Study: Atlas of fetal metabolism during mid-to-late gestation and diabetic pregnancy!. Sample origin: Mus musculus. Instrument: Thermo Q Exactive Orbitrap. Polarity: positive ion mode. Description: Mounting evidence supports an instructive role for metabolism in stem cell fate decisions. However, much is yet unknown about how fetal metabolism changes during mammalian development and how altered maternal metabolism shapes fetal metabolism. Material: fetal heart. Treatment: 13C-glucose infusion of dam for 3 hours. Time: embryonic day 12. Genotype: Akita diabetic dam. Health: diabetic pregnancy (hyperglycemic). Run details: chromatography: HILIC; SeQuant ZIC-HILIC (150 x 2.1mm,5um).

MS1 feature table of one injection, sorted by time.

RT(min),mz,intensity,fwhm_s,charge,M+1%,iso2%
15.17,272.0319,5.7e3,157,-,-,-
15.17,150.0262,5.3e3,86,-,-,-
15.17,116.1069,5.0e3,14,-,-,-
15.17,227.1381,4.8e3,27,-,-,-
15.17,213.0643,4.7e3,21,-,-,-
15.17,110.0601,4.6e3,55,-,-,-
15.17,175.1072,4.5e3,52,-,-,-
15.17,156.1378,4.2e3,14,-,-,-
15.17,232.1900,3.9e3,24,-,-,-
15.23,122.0061,3.6e4,315,-,-,-
15.23,274.9352,5.3e3,21,-,-,-
15.29,252.0477,5.6e3,206,-,-,-
15.29,212.9850,4.3e3,24,-,-,-
15.35,118.0903,4.6e3,59,-,-,-
15.40,123.0069,5.8e3,185,-,-,-
15.40,197.1529,5.3e3,127,-,-,-
15.40,222.1116,4.7e3,38,-,-,-
15.47,212.0563,2.1e4,49,-,-,-
15.47,197.0082,1.2e4,281,-,-,-
15.47,214.1794,5.6e3,121,-,-,-
15.47,195.9737,5.4e3,168,-,-,-
15.47,421.3200,5.2e3,121,-,-,-
15.47,186.9520,4.7e3,66,-,-,-
15.47,121.9729,4.7e3,69,-,-,-
15.52,212.0633,3.4e4,25,-,-,-
15.52,274.0559,2.5e4,294,-,-,-
15.52,145.1079,2.4e4,35,-,-,-
15.52,217.9492,1.6e4,281,-,-,-
15.52,236.1118,6.5e3,164,-,-,-
15.52,118.0818,4.9e3,135,-,-,-
15.52,206.1385,4.7e3,35,-,-,-
15.58,362.0215,6.2e3,38,-,-,-
15.58,272.2574,4.7e3,21,-,-,-
15.58,394.1875,4.6e3,62,-,-,-
15.64,141.0505,3.3e4,328,-,-,-
15.64,163.0323,2.0e4,318,-,-,-
15.70,212.1147,1.8e4,79,-,-,-
15.70,120.1018,1.5e4,188,-,-,-
15.70,239.9632,9.7e3,268,-,-,-
15.70,208.1540,5.1e3,69,-,-,-
15.70,108.0808,4.1e3,52,-,-,-
15.76,212.0735,1.9e4,41,-,-,-
15.76,212.1109,1.3e4,157,-,-,-
15.76,157.0280,1.2e4,442,-,-,-
15.76,179.0100,8.2e3,311,-,-,-
15.76,269.0034,6.7e3,168,-,-,-
15.76,359.9204,6.1e3,188,-,-,-
15.76,204.1590,5.9e3,191,-,-,-
15.76,298.2729,5.2e3,55,-,-,-
15.81,104.0820,1.6e4,35,-,-,-
15.81,212.0690,1.1e4,31,-,-,-
15.81,130.0972,9.1e3,55,-,-,-
15.81,230.1741,4.6e3,38,-,-,-
15.87,356.0046,1.4e4,288,-,-,-
15.87,202.0679,1.1e4,281,-,-,-
15.87,118.0972,9.7e3,38,-,-,-
15.87,181.1217,5.8e3,206,-,-,-
15.87,223.9791,5.7e3,93,-,-,-
15.87,220.9187,5.7e3,178,-,-,-
15.87,171.0877,5.3e3,38,-,-,-
15.87,223.9856,5.2e3,144,-,-,-
15.87,103.0867,4.3e3,86,-,-,-
15.93,123.0402,7.1e4,593,1,12,-
15.93,212.1048,6.2e4,171,-,-,-
15.93,137.9834,5.0e4,321,-,-,-
15.93,212.0633,4.8e4,17,-,-,-
15.93,291.0674,2.4e4,291,-,-,-
15.93,290.0334,2.2e4,301,-,-,-
15.93,143.0481,6.2e3,163,-,-,-
15.93,127.0751,5.7e3,136,-,-,-
15.93,280.9826,5.5e3,93,-,-,-
15.93,213.1114,4.2e3,24,-,-,-
15.93,300.1936,4.1e3,24,-,-,-
15.93,194.0977,4.1e3,52,-,-,-
15.98,274.9927,1.6e4,206,-,-,-
15.98,126.0523,9.3e3,250,-,-,-
15.98,300.3076,5.9e3,31,-,-,-
15.98,256.9825,5.5e3,76,-,-,-
15.98,189.1225,5.0e3,38,-,-,-
15.98,159.1011,5.0e3,55,-,-,-
15.98,253.9658,4.5e3,48,-,-,-
15.98,323.1687,4.1e3,38,-,-,-
15.98,215.1567,4.0e3,24,-,-,-
16.04,156.9901,6.2e3,274,-,-,-
16.04,199.9894,5.5e3,192,-,-,-
16.04,178.9025,5.0e3,82,-,-,-
16.04,240.9972,4.9e3,100,-,-,-
16.04,244.9017,4.2e3,31,-,-,-
16.10,233.9669,7.7e3,171,-,-,-
16.10,251.0535,6.2e3,72,-,-,-
16.16,212.1194,1.2e4,28,-,-,-
16.16,221.0164,1.2e4,284,-,-,-
16.16,216.0473,6.3e3,127,-,-,-
16.16,199.9794,5.8e3,154,-,-,-
16.16,226.1791,4.6e3,86,-,-,-
16.16,199.0139,4.1e3,48,-,-,-
16.21,275.0899,2.5e4,297,-,-,-
16.21,212.0484,1.4e4,69,-,-,-
16.21,100.0395,5.1e3,127,-,-,-
16.21,288.2521,4.9e3,31,-,-,-
16.21,118.0906,4.8e3,38,-,-,-
16.27,274.9430,9.7e3,205,-,-,-
16.27,314.0480,6.0e3,219,-,-,-
16.27,277.9565,5.7e3,140,-,-,-
16.27,104.0590,4.7e3,75,-,-,-
16.33,212.0602,7.0e4,85,1,7,-
16.33,314.1779,5.6e3,54,-,-,-
16.33,212.9850,5.2e3,45,-,-,-
16.33,227.1380,4.7e3,72,-,-,-
16.39,212.1365,2.0e4,109,-,-,-
16.39,245.1486,5.6e3,17,-,-,-
16.44,300.1935,4.6e3,34,-,-,-
16.50,375.9359,7.8e3,202,-,-,-
16.50,240.9972,4.5e3,17,-,-,-
16.50,155.0698,4.2e3,37,-,-,-
16.56,212.0569,3.2e4,14,-,-,-
16.56,216.1589,5.7e3,325,-,-,-
16.56,335.1564,5.5e3,123,-,-,-
16.61,258.1186,3.5e4,48,-,-,-
16.61,247.9818,1.1e4,185,-,-,-
16.61,346.9804,8.8e3,195,-,-,-
16.61,203.9930,6.6e3,144,-,-,-
16.61,299.2569,5.6e3,215,-,-,-
16.61,325.9592,5.2e3,103,-,-,-
16.61,240.0471,4.3e3,55,-,-,-
16.67,143.0392,1.2e5,261,1,5,-
16.67,212.0132,4.4e4,31,-,-,-
16.67,251.9771,1.3e4,174,-,-,-
16.67,304.9355,8.9e3,275,-,-,-
16.67,245.0191,8.5e3,199,-,-,-
16.67,124.0409,8.4e3,21,-,-,-
16.67,450.0090,7.6e3,185,-,-,-
16.67,222.9455,7.1e3,198,-,-,-
16.67,137.0245,4.7e3,34,-,-,-
16.67,171.0879,4.3e3,14,-,-,-
16.73,197.0163,5.9e4,191,-,-,-
16.73,297.9589,2.6e4,198,-,-,-
16.73,199.9953,1.8e4,178,-,-,-
16.73,250.9933,1.6e4,185,-,-,-
16.73,219.9703,6.7e3,141,-,-,-
16.73,421.3200,4.6e3,78,-,-,-
16.73,331.0007,4.6e3,44,-,-,-
16.73,101.0598,4.0e3,71,-,-,-
16.78,198.0004,2.9e4,223,-,-,-
16.78,173.0164,1.4e4,168,-,-,-
16.78,174.0004,1.4e4,185,-,-,-
16.78,418.8914,1.1e4,191,-,-,-
16.78,300.9222,8.9e3,195,-,-,-
16.78,180.0022,7.3e3,158,-,-,-
16.78,124.0036,5.8e3,185,-,-,-
16.78,323.1687,4.3e3,27,-,-,-
16.78,284.1957,4.0e3,27,-,-,-
16.84,351.9358,1.3e4,181,-,-,-
16.84,162.0701,7.7e3,215,-,-,-
16.84,271.0893,7.4e3,161,-,-,-
16.84,261.9449,7.3e3,285,-,-,-
16.84,277.0939,4.7e3,55,-,-,-
16.84,281.2656,4.7e3,24,-,-,-
16.84,129.0656,4.5e3,30,-,-,-
16.84,110.0601,4.2e3,21,-,-,-
16.90,254.0626,7.0e3,168,-,-,-
16.90,378.8993,5.9e3,171,-,-,-
16.90,217.0065,4.6e3,44,-,-,-
16.90,168.0432,4.4e3,24,-,-,-
16.90,161.0496,4.1e3,65,-,-,-
16.95,374.9019,1.2e4,195,-,-,-
16.95,143.0481,6.2e3,58,-,-,-
16.95,81.0174,4.8e3,102,-,-,-
16.95,155.9897,4.6e3,30,-,-,-
16.95,172.1093,4.2e3,21,-,-,-
17.01,212.1287,6.3e4,78,1,7,-
17.01,212.1765,5.1e4,31,-,-,-
17.01,215.9727,1.7e4,198,-,-,-
17.01,260.9966,1.1e4,164,-,-,-
17.01,213.1227,5.3e3,85,-,-,-
17.01,118.1201,5.1e3,14,-,-,-
17.01,136.9458,4.1e3,41,-,-,-
17.07,124.0408,6.9e3,27,-,-,-
17.07,102.0130,5.8e3,157,-,-,-
17.07,220.1322,4.9e3,64,-,-,-
17.12,273.9589,3.2e4,202,-,-,-
17.12,195.9822,2.8e4,181,-,-,-
17.12,212.0101,2.8e4,17,-,-,-
17.18,212.0526,2.5e4,75,-,-,-
17.18,212.1386,2.1e4,27,-,-,-
17.18,259.9619,6.3e3,54,-,-,-
17.18,205.1177,5.3e3,68,-,-,-
17.18,250.1792,4.4e3,106,-,-,-
17.18,227.1380,3.8e3,24,-,-,-
17.24,212.0575,3.2e4,31,-,-,-
17.24,180.9034,4.6e3,44,-,-,-
17.24,288.2521,4.2e3,41,-,-,-
17.29,212.0126,5.1e4,27,-,-,-
17.29,178.9681,1.2e4,150,-,-,-
17.29,196.9663,9.8e3,157,-,-,-
17.29,156.0022,9.7e3,140,-,-,-
17.29,294.0549,9.3e3,181,-,-,-
17.29,137.0805,6.5e3,112,-,-,-
17.29,238.8974,5.9e3,209,-,-,-
17.29,128.0816,5.4e3,119,-,-,-
